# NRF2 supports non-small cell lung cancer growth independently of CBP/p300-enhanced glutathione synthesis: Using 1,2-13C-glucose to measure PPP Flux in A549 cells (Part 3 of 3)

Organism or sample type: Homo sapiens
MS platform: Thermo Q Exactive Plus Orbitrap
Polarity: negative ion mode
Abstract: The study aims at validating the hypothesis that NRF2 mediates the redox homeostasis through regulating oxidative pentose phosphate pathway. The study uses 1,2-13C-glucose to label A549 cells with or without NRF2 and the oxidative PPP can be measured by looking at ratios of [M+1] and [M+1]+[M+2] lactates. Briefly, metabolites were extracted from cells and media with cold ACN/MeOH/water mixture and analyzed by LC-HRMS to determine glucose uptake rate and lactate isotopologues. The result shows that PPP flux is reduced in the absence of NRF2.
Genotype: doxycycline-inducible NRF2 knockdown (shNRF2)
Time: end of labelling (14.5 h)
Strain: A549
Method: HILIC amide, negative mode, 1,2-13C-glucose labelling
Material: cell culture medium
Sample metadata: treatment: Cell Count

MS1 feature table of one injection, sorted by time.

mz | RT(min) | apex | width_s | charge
106.040 | 6.17 | 1.1e6 | 2 | -
98.024 | 6.17 | 5.9e5 | 9 | -
109.040 | 6.17 | 5.4e5 | 2 | -
92.024 | 6.17 | 2.5e5 | 1 | -
95.024 | 6.17 | 2.4e5 | 2 | -
97.040 | 6.17 | 2.3e5 | 2 | -
122.035 | 6.17 | 2.2e5 | 2 | -
137.035 | 6.17 | 1.5e5 | 15 | -
125.035 | 6.17 | 1.5e5 | 2 | -
107.035 | 6.17 | 9.5e4 | 2 | -
138.042 | 6.17 | 8.9e4 | 5 | -
133.013 | 6.17 | 2.3e5 | 29 | -
154.940 | 6.17 | 1.0e5 | 2 | -
155.007 | 6.17 | 1.0e5 | 8 | -
377.731 | 6.17 | 1.8e5 | 3 | -
116.887 | 6.17 | 1.2e5 | 2 | -
283.046 | 6.17 | 8.5e4 | 4 | -
132.056 | 6.17 | 8.4e4 | 2 | -
96.968 | 6.18 | 1.3e6 | 3 | -
146.965 | 6.18 | 3.7e5 | 52 | -
383.317 | 6.18 | 2.3e5 | 6 | -
172.965 | 6.18 | 9.3e4 | 4 | -
96.969 | 6.19 | 9.6e5 | 2 | -
76.969 | 6.19 | 1.1e5 | 3 | -
388.562 | 6.19 | 8.5e4 | 15 | -
173.031 | 6.19 | 8.2e4 | 3 | -
125.899 | 6.20 | 2.0e5 | 7 | -
116.968 | 6.20 | 1.4e5 | 3 | -
155.063 | 6.20 | 9.4e4 | 5 | -
217.011 | 6.21 | 1.7e5 | 9 | -
60.001 | 6.21 | 1.4e5 | 3 | -
94.979 | 6.22 | 1.3e6 | 5 | -
116.886 | 6.22 | 1.7e5 | 3 | -
511.091 | 6.22 | 1.5e5 | 3 | -
325.184 | 6.22 | 1.1e5 | 6 | -
154.938 | 6.22 | 1.1e5 | 3 | -
134.046 | 6.22 | 7.4e5 | 5 | -
282.796 | 6.22 | 2.0e5 | 4 | -
156.943 | 6.23 | 1.9e5 | 31 | -
388.813 | 6.23 | 1.1e5 | 3 | -
352.928 | 6.23 | 8.0e4 | 6 | -
60.031 | 6.24 | 1.5e5 | 5 | -
155.063 | 6.24 | 1.2e5 | 5 | -
76.969 | 6.24 | 1.5e5 | 8 | -
169.876 | 6.24 | 9.4e4 | 6 | -
116.968 | 6.24 | 1.5e5 | 5 | -
124.051 | 6.25 | 8.8e4 | 7 | -
116.933 | 6.26 | 3.4e5 | 1 | -
155.007 | 6.26 | 1.1e5 | 12 | -
288.291 | 6.27 | 9.7e4 | 5 | -
172.964 | 6.27 | 9.0e4 | 4 | -
125.899 | 6.28 | 1.7e5 | 2 | -
172.964 | 6.28 | 9.8e4 | 5 | -
155.007 | 6.28 | 1.2e5 | 13 | -
172.949 | 6.28 | 9.9e4 | 13 | -
116.933 | 6.29 | 3.7e5 | 2 | -
116.923 | 6.29 | 1.3e5 | 7 | -
125.899 | 6.30 | 1.6e5 | 2 | -
137.027 | 6.30 | 1.3e5 | 6 | -
116.034 | 6.31 | 1.3e5 | 14 | -
116.968 | 6.32 | 1.4e5 | 3 | -
388.813 | 6.32 | 1.1e5 | 12 | -
155.063 | 6.32 | 1.0e5 | 4 | -
173.031 | 6.32 | 8.2e4 | 3 | -
116.923 | 6.34 | 1.4e5 | 7 | -
183.138 | 6.34 | 8.1e4 | 8 | -
61.971 | 6.35 | 2.1e5 | 4 | -
125.899 | 6.36 | 1.8e5 | 5 | -
172.965 | 6.36 | 1.0e5 | 4 | -
94.979 | 6.36 | 1.3e6 | 8 | -
96.969 | 6.36 | 1.3e6 | 2 | -
119.024 | 6.37 | 1.2e5 | 2 | -
106.040 | 6.37 | 7.4e5 | 3 | -
91.029 | 6.37 | 3.2e5 | 24 | -
172.884 | 6.38 | 8.9e4 | 5 | -
116.933 | 6.38 | 3.6e5 | 6 | -
76.969 | 6.38 | 1.3e5 | 2 | -
99.925 | 6.39 | 2.2e5 | 17 | -
116.931 | 6.39 | 1.2e5 | 7 | -
366.057 | 6.39 | 8.7e4 | 2 | -
86.024 | 6.39 | 1.1e5 | 10 | -
305.023 | 6.39 | 8.6e4 | 5 | -
172.965 | 6.40 | 9.2e4 | 2 | -
123.019 | 6.40 | 8.2e4 | 3 | -
116.968 | 6.41 | 1.6e5 | 3 | -
282.796 | 6.41 | 1.5e5 | 3 | -
116.923 | 6.41 | 1.3e5 | 3 | -
155.063 | 6.41 | 1.2e5 | 3 | -
252.924 | 6.41 | 1.0e5 | 34 | -
173.030 | 6.41 | 8.6e4 | 3 | -
243.034 | 6.41 | 3.1e5 | 12 | -
172.964 | 6.41 | 9.8e4 | 3 | -
170.045 | 6.41 | 8.1e4 | 3 | -
125.899 | 6.42 | 1.9e5 | 3 | -
120.021 | 6.42 | 1.6e5 | 5 | -
288.291 | 6.43 | 8.2e4 | 5 | -
142.016 | 6.43 | 1.9e5 | 9 | -
125.899 | 6.44 | 1.7e5 | 2 | -
76.969 | 6.44 | 1.5e5 | 6 | -
116.923 | 6.44 | 1.3e5 | 4 | -
169.876 | 6.44 | 1.0e5 | 14 | -
94.979 | 6.45 | 1.4e6 | 6 | 1
99.925 | 6.45 | 2.4e5 | 5 | -
137.026 | 6.45 | 9.8e4 | 10 | -
129.018 | 6.45 | 8.9e4 | 21 | -
279.000 | 6.45 | 8.1e4 | 4 | -
68.013 | 6.45 | 4.0e5 | 2 | -
117.018 | 6.45 | 3.5e5 | 45 | -
217.011 | 6.45 | 1.5e5 | 10 | -
102.018 | 6.45 | 1.5e5 | 2 | -
155.063 | 6.46 | 1.1e5 | 3 | -
116.968 | 6.46 | 1.4e5 | 4 | -
85.003 | 6.46 | 1.1e5 | 2 | -
173.031 | 6.46 | 8.8e4 | 3 | -
388.562 | 6.47 | 1.1e5 | 6 | -
125.899 | 6.47 | 1.9e5 | 3 | -
134.046 | 6.48 | 8.3e5 | 5 | -
365.054 | 6.48 | 4.1e5 | 54 | 2
116.887 | 6.48 | 1.8e5 | 3 | -
172.951 | 6.48 | 9.4e4 | 9 | -
154.996 | 6.48 | 9.0e4 | 12 | -
68.013 | 6.49 | 4.0e5 | 1 | -
99.924 | 6.49 | 2.0e5 | 1 | -
122.035 | 6.49 | 1.5e5 | 10 | -
172.884 | 6.49 | 1.0e5 | 3 | -
148.051 | 6.49 | 9.2e4 | 5 | -
172.949 | 6.49 | 1.1e5 | 19 | -
134.046 | 6.50 | 9.3e5 | 2 | -
61.019 | 6.50 | 1.4e5 | 2 | -
388.562 | 6.50 | 8.0e4 | 5 | -
99.924 | 6.50 | 1.9e5 | 1 | -
68.013 | 6.51 | 3.8e5 | 1 | -
78.958 | 6.51 | 2.4e5 | 43 | -
125.899 | 6.51 | 1.6e5 | 3 | -
155.009 | 6.51 | 1.0e5 | 1 | -
116.968 | 6.51 | 1.6e5 | 3 | -
173.031 | 6.51 | 1.0e5 | 3 | -
155.063 | 6.52 | 1.2e5 | 5 | -
96.969 | 6.53 | 1.2e6 | 1 | -
172.964 | 6.53 | 1.1e5 | 8 | -
362.399 | 6.53 | 8.1e4 | 3 | -
194.914 | 6.54 | 8.1e4 | 2 | -
68.013 | 6.54 | 5.7e5 | 1 | -
97.039 | 6.54 | 2.2e5 | 1 | -
136.051 | 6.54 | 1.5e5 | 3 | -
114.019 | 6.54 | 1.3e5 | 4 | -
134.046 | 6.54 | 9.5e5 | 1 | -
164.512 | 6.54 | 1.1e5 | 14 | -
125.899 | 6.56 | 1.5e5 | 3 | -
94.979 | 6.56 | 1.5e6 | 3 | -
116.923 | 6.56 | 1.6e5 | 7 | -
511.425 | 6.56 | 1.3e5 | 3 | -
76.969 | 6.58 | 1.6e5 | 6 | -
99.925 | 6.58 | 2.3e5 | 16 | -
125.899 | 6.58 | 1.9e5 | 5 | -
96.968 | 6.58 | 1.1e6 | 2 | -
123.901 | 6.58 | 5.1e5 | 52 | -
243.368 | 6.58 | 1.4e5 | 7 | -
194.914 | 6.58 | 9.2e4 | 4 | -
103.955 | 6.58 | 8.8e4 | 9 | -
172.965 | 6.59 | 1.1e5 | 10 | -
68.013 | 6.59 | 5.2e5 | 1 | -
378.065 | 6.59 | 8.3e4 | 2 | -
116.968 | 6.60 | 1.6e5 | 5 | -
106.040 | 6.61 | 5.8e5 | 2 | -
109.040 | 6.61 | 2.9e5 | 3 | -
116.034 | 6.61 | 1.6e5 | 2 | -
83.024 | 6.61 | 1.0e6 | 3 | -
98.024 | 6.61 | 4.5e5 | 3 | -
102.018 | 6.61 | 1.2e5 | 3 | -
327.087 | 6.61 | 8.0e4 | 23 | -
68.013 | 6.62 | 4.6e5 | 1 | -
92.024 | 6.62 | 1.2e5 | 3 | -
136.051 | 6.62 | 9.9e4 | 2 | -
85.003 | 6.62 | 9.7e4 | 8 | -
88.003 | 6.62 | 8.8e4 | 5 | -
122.035 | 6.62 | 1.1e5 | 3 | -
119.024 | 6.62 | 9.4e4 | 3 | -
155.063 | 6.63 | 1.3e5 | 5 | -
173.031 | 6.63 | 9.8e4 | 5 | -
62.003 | 6.63 | 2.2e5 | 5 | -
60.031 | 6.63 | 1.5e5 | 5 | -
116.923 | 6.63 | 1.6e5 | 13 | -
76.968 | 6.63 | 1.4e5 | 2 | -
288.291 | 6.64 | 1.1e5 | 7 | -
185.081 | 6.64 | 8.3e4 | 8 | -
116.933 | 6.64 | 4.0e5 | 12 | -
172.949 | 6.65 | 1.1e5 | 3 | -
96.968 | 6.66 | 1.3e6 | 3 | -
383.568 | 6.66 | 1.2e5 | 5 | -
172.883 | 6.66 | 9.7e4 | 5 | -
125.899 | 6.66 | 1.7e5 | 3 | -
194.896 | 6.66 | 8.6e4 | 21 | -
242.103 | 6.66 | 8.3e4 | 14 | -
134.046 | 6.67 | 1.0e6 | 2 | -
118.926 | 6.67 | 6.6e5 | 42 | -
68.013 | 6.67 | 5.7e5 | 2 | -
75.008 | 6.67 | 4.3e5 | 1 | -
246.937 | 6.68 | 9.9e4 | 11 | -
96.968 | 6.69 | 1.2e6 | 2 | -
172.951 | 6.69 | 8.6e4 | 2 | -
384.724 | 6.69 | 1.3e5 | 4 | -
125.899 | 6.70 | 1.6e5 | 3 | -
172.965 | 6.70 | 1.3e5 | 7 | -
61.972 | 6.70 | 1.9e5 | 2 | -
217.011 | 6.70 | 1.9e5 | 10 | -
116.887 | 6.70 | 1.7e5 | 2 | -
96.969 | 6.71 | 1.2e6 | 1 | -
76.969 | 6.71 | 1.7e5 | 5 | -
154.940 | 6.71 | 1.1e5 | 2 | -
173.031 | 6.71 | 1.1e5 | 5 | -
169.876 | 6.71 | 8.4e4 | 25 | -
134.046 | 6.71 | 1.2e6 | 3 | -
116.968 | 6.71 | 1.9e5 | 5 | -
116.923 | 6.71 | 1.7e5 | 6 | -
155.063 | 6.71 | 1.4e5 | 5 | -
288.040 | 6.71 | 1.3e5 | 3 | -
114.933 | 6.73 | 1.1e6 | 12 | -
125.899 | 6.73 | 1.4e5 | 1 | -
250.361 | 6.73 | 9.0e4 | 4 | -
76.969 | 6.73 | 1.7e5 | 1 | -
172.951 | 6.73 | 1.0e5 | 4 | -
134.046 | 6.74 | 1.3e6 | 4 | -
118.926 | 6.74 | 7.6e5 | 14 | -
116.886 | 6.74 | 1.8e5 | 3 | -
116.923 | 6.74 | 1.7e5 | 4 | -
194.896 | 6.74 | 8.7e4 | 5 | -
282.796 | 6.74 | 1.2e5 | 4 | -
172.964 | 6.74 | 1.2e5 | 6 | -
194.914 | 6.74 | 9.1e4 | 5 | -
125.899 | 6.75 | 1.4e5 | 2 | -
228.370 | 6.75 | 8.9e4 | 1 | -
164.011 | 6.76 | 4.0e5 | 54 | -
511.091 | 6.76 | 9.7e4 | 3 | -
137.026 | 6.77 | 1.0e5 | 1 | -
116.933 | 6.77 | 3.6e5 | 13 | -
116.968 | 6.77 | 1.8e5 | 3 | -
155.063 | 6.77 | 1.3e5 | 4 | -
173.031 | 6.77 | 1.2e5 | 3 | -
125.899 | 6.78 | 1.7e5 | 7 | -
60.019 | 6.78 | 2.4e5 | 2 | -
155.007 | 6.78 | 1.6e5 | 10 | -
134.046 | 6.79 | 1.4e6 | 1 | -
383.568 | 6.79 | 1.3e5 | 3 | -
384.724 | 6.79 | 9.1e4 | 4 | -
250.361 | 6.79 | 8.5e4 | 4 | -
76.969 | 6.80 | 1.6e5 | 4 | -
61.019 | 6.80 | 1.4e5 | 2 | -
194.915 | 6.80 | 1.0e5 | 5 | -
172.965 | 6.80 | 1.4e5 | 7 | -
95.980 | 6.81 | 8.4e4 | 4 | -
155.007 | 6.82 | 1.5e5 | 19 | -
137.026 | 6.82 | 1.1e5 | 7 | -
94.029 | 6.82 | 1.0e5 | 15 | -
116.886 | 6.82 | 1.9e5 | 4 | -
172.884 | 6.82 | 1.1e5 | 5 | -
217.011 | 6.83 | 1.6e5 | 6 | -
359.015 | 6.84 | 8.1e4 | 12 | -
173.031 | 6.85 | 1.1e5 | 3 | -
116.923 | 6.86 | 1.8e5 | 11 | -
116.968 | 6.86 | 1.8e5 | 3 | -
155.063 | 6.86 | 1.3e5 | 3 | -
511.425 | 6.86 | 9.4e4 | 9 | -
194.896 | 6.86 | 8.8e4 | 2 | -
202.025 | 6.86 | 1.4e5 | 10 | -
172.949 | 6.86 | 1.3e5 | 16 | -
469.886 | 6.86 | 8.2e4 | 22 | -
511.091 | 6.87 | 9.7e4 | 6 | -
170.045 | 6.87 | 9.7e4 | 12 | -
154.995 | 6.88 | 1.7e5 | 4 | -
154.938 | 6.88 | 1.4e5 | 2 | -
60.001 | 6.88 | 1.4e5 | 3 | -
194.914 | 6.89 | 9.8e4 | 2 | -
282.796 | 6.89 | 1.6e5 | 1 | -
76.969 | 6.90 | 1.5e5 | 2 | -
60.031 | 6.90 | 1.5e5 | 3 | -
155.063 | 6.90 | 1.4e5 | 3 | -
227.165 | 6.90 | 8.6e4 | 15 | -
116.968 | 6.91 | 1.7e5 | 3 | -
173.031 | 6.91 | 1.1e5 | 3 | -
115.003 | 6.92 | 2.1e5 | 72 | -
288.291 | 6.92 | 1.1e5 | 2 | -
388.562 | 6.92 | 8.4e4 | 5 | -
60.019 | 6.92 | 2.3e5 | 3 | -
76.969 | 6.92 | 1.7e5 | 1 | -
125.899 | 6.93 | 1.7e5 | 3 | -
154.938 | 6.93 | 1.4e5 | 3 | -
116.886 | 6.93 | 1.8e5 | 2 | -
194.915 | 6.96 | 9.3e4 | 4 | -
288.040 | 6.96 | 9.1e4 | 2 | -
155.063 | 6.96 | 1.5e5 | 5 | -
241.181 | 6.96 | 1.2e5 | 3 | -
194.896 | 6.96 | 8.7e4 | 7 | -
116.933 | 6.96 | 3.7e5 | 3 | -
99.925 | 6.97 | 2.3e5 | 17 | -
125.899 | 6.97 | 1.7e5 | 3 | -
114.933 | 6.99 | 1.3e6 | 6 | -
116.968 | 6.99 | 1.9e5 | 5 | -
116.923 | 6.99 | 1.8e5 | 3 | -
172.949 | 6.99 | 1.3e5 | 11 | -
173.030 | 6.99 | 1.1e5 | 5 | -
194.896 | 7.00 | 8.2e4 | 2 | -
368.121 | 7.01 | 8.2e4 | 3 | -
116.886 | 7.01 | 1.9e5 | 3 | -
172.883 | 7.02 | 1.2e5 | 6 | -
125.899 | 7.02 | 1.9e5 | 4 | -
116.923 | 7.02 | 1.8e5 | 2 | -
194.896 | 7.02 | 8.1e4 | 9 | -
76.969 | 7.03 | 1.7e5 | 5 | -
61.020 | 7.04 | 1.2e5 | 3 | -
172.964 | 7.04 | 1.2e5 | 14 | -
404.981 | 7.04 | 9.3e4 | 7 | -
116.968 | 7.04 | 1.8e5 | 9 | -
173.030 | 7.04 | 1.2e5 | 5 | -
155.063 | 7.05 | 1.4e5 | 5 | -
184.009 | 7.05 | 8.1e4 | 24 | -
76.969 | 7.07 | 1.8e5 | 2 | -
137.026 | 7.07 | 1.5e5 | 12 | -
172.965 | 7.07 | 1.4e5 | 15 | -
410.083 | 7.07 | 1.1e5 | 7 | -
384.724 | 7.07 | 8.5e4 | 4 | -
125.899 | 7.09 | 1.6e5 | 3 | -
116.923 | 7.09 | 1.8e5 | 6 | -
373.898 | 7.09 | 8.5e4 | 12 | -
154.938 | 7.10 | 1.5e5 | 4 | -
396.865 | 7.10 | 8.3e4 | 18 | -
217.011 | 7.10 | 1.8e5 | 18 | -
76.969 | 7.10 | 1.8e5 | 2 | -
172.883 | 7.10 | 1.3e5 | 4 | -
138.940 | 7.10 | 8.8e4 | 14 | -
213.076 | 7.11 | 8.9e4 | 9 | -
194.915 | 7.11 | 9.9e4 | 6 | -
288.040 | 7.11 | 8.1e4 | 4 | -
125.899 | 7.12 | 1.3e5 | 2 | -
120.021 | 7.12 | 1.0e5 | 4 | -
164.512 | 7.12 | 8.5e4 | 2 | -
383.568 | 7.12 | 8.2e4 | 1 | -
62.003 | 7.12 | 2.0e5 | 3 | -
116.923 | 7.12 | 1.8e5 | 4 | -
60.031 | 7.12 | 1.5e5 | 3 | -
172.949 | 7.12 | 1.3e5 | 8 | -
61.019 | 7.13 | 1.5e5 | 4 | -
155.063 | 7.13 | 1.3e5 | 3 | -
173.030 | 7.13 | 1.1e5 | 3 | -
137.026 | 7.14 | 8.3e4 | 2 | -
76.969 | 7.15 | 2.1e5 | 2 | -
212.928 | 7.15 | 9.6e4 | 45 | -
116.886 | 7.16 | 1.8e5 | 3 | -
366.886 | 7.16 | 8.3e4 | 5 | -
154.995 | 7.16 | 1.6e5 | 2 | -
169.876 | 7.16 | 9.7e4 | 5 | -
173.081 | 7.17 | 8.0e4 | 3 | -
172.950 | 7.17 | 1.2e5 | 9 | -
364.562 | 7.18 | 9.9e4 | 3 | -
125.899 | 7.18 | 1.7e5 | 3 | -
99.924 | 7.20 | 2.6e5 | 5 | -
60.001 | 7.20 | 1.4e5 | 2 | -
154.940 | 7.20 | 1.3e5 | 2 | -
172.885 | 7.20 | 9.5e4 | 2 | -
60.031 | 7.21 | 1.5e5 | 3 | -
68.013 | 7.21 | 1.2e5 | 4 | -
173.031 | 7.21 | 1.1e5 | 5 | -
155.062 | 7.21 | 1.5e5 | 3 | -
448.846 | 7.21 | 9.0e4 | 56 | -
76.969 | 7.22 | 1.8e5 | 4 | -
118.926 | 7.23 | 7.2e5 | 24 | -
116.923 | 7.23 | 1.7e5 | 8 | -
194.896 | 7.23 | 8.2e4 | 6 | -
116.886 | 7.24 | 1.9e5 | 3 | -
99.924 | 7.24 | 2.7e5 | 3 | -
125.899 | 7.25 | 2.3e5 | 8 | -
175.060 | 7.25 | 8.9e4 | 5 | -
172.949 | 7.26 | 1.3e5 | 9 | -
155.063 | 7.26 | 1.4e5 | 3 | -
173.031 | 7.27 | 1.3e5 | 3 | -
242.103 | 7.27 | 8.6e4 | 34 | -
155.946 | 7.27 | 2.7e5 | 102 | -
125.899 | 7.27 | 1.9e5 | 3 | -
76.969 | 7.27 | 1.6e5 | 3 | -
116.886 | 7.29 | 1.9e5 | 2 | -
116.923 | 7.29 | 1.8e5 | 6 | -
194.896 | 7.29 | 8.2e4 | 3 | -
99.924 | 7.30 | 2.0e5 | 2 | -
116.969 | 7.30 | 1.6e5 | 1 | -
116.923 | 7.31 | 1.8e5 | 6 | -
125.899 | 7.31 | 1.6e5 | 2 | -
137.026 | 7.31 | 1.2e5 | 14 | -
194.914 | 7.31 | 9.9e4 | 10 | -
173.031 | 7.31 | 1.2e5 | 3 | -
359.014 | 7.31 | 9.2e4 | 9 | -
116.968 | 7.32 | 1.8e5 | 3 | -
155.063 | 7.32 | 1.5e5 | 3 | -
289.909 | 7.32 | 8.1e4 | 6 | -
76.969 | 7.33 | 1.6e5 | 3 | -
249.970 | 7.33 | 8.0e4 | 40 | -
116.923 | 7.34 | 2.0e5 | 8 | -
116.886 | 7.35 | 1.9e5 | 3 | -
125.899 | 7.35 | 1.7e5 | 2 | -
172.883 | 7.35 | 1.3e5 | 3 | -
114.933 | 7.35 | 1.2e6 | 7 | -
